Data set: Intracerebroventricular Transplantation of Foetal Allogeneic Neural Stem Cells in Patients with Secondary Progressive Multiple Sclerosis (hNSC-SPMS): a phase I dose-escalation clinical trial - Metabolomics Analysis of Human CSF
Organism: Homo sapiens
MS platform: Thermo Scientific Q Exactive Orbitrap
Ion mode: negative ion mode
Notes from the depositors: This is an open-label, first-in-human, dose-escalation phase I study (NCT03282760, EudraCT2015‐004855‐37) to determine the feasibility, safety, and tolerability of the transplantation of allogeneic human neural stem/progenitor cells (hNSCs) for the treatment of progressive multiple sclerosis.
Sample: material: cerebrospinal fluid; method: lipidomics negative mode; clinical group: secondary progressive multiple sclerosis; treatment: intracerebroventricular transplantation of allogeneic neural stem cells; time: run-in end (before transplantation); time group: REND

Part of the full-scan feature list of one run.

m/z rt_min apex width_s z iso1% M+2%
195.0144 2.31 3.7e4 5 - - -
203.0291 2.31 3.6e4 4 - - -
143.1067 2.31 3.4e4 59 - - -
580.0698 2.31 2.9e4 6 - - -
151.9873 2.31 2.5e4 6 - - -
301.1444 2.31 2.4e4 14 - - -
156.9800 2.31 1.5e4 9 - - -
454.0692 2.32 5.4e4 8 - - -
179.0193 2.32 4.3e4 6 - - -
453.0908 2.32 3.1e4 3 - - -
237.0438 2.32 1.9e4 5 - - -
261.1355 2.32 1.7e4 8 - - -
158.9380 2.32 1.5e4 3 - - -
376.0422 2.33 9.1e4 12 - - -
479.1084 2.33 6.9e4 5 1 34 -
152.9670 2.33 6.0e4 3 - - -
345.0322 2.33 5.3e4 6 - - -
582.3771 2.33 4.4e4 3 - - -
302.0229 2.33 3.6e4 4 - - -
490.9985 2.33 3.3e4 2 - - -
474.0933 2.33 3.2e4 4 - - -
746.1385 2.33 3.0e4 13 - - -
227.9861 2.33 2.4e4 3 - - -
507.0482 2.33 1.8e4 6 - - -
313.2385 2.33 1.5e4 5 - - -
457.0642 2.34 8.4e4 4 - - -
244.9973 2.34 7.3e4 4 - - -
507.1393 2.34 7.1e4 4 - - -
603.0552 2.34 6.5e4 4 - - -
471.0662 2.34 6.4e4 4 - - -
287.0446 2.34 5.3e4 4 - - -
531.0460 2.34 5.0e4 4 - - -
493.1242 2.34 4.7e4 3 - - -
226.1444 2.34 3.8e4 51 - - -
154.9462 2.34 3.6e4 6 - - -
274.9719 2.34 3.3e4 5 - - -
265.1558 2.34 2.8e4 7 - - -
267.2329 2.34 2.8e4 9 - - -
655.0679 2.34 2.7e4 4 - - -
225.1601 2.34 2.2e4 5 - - -
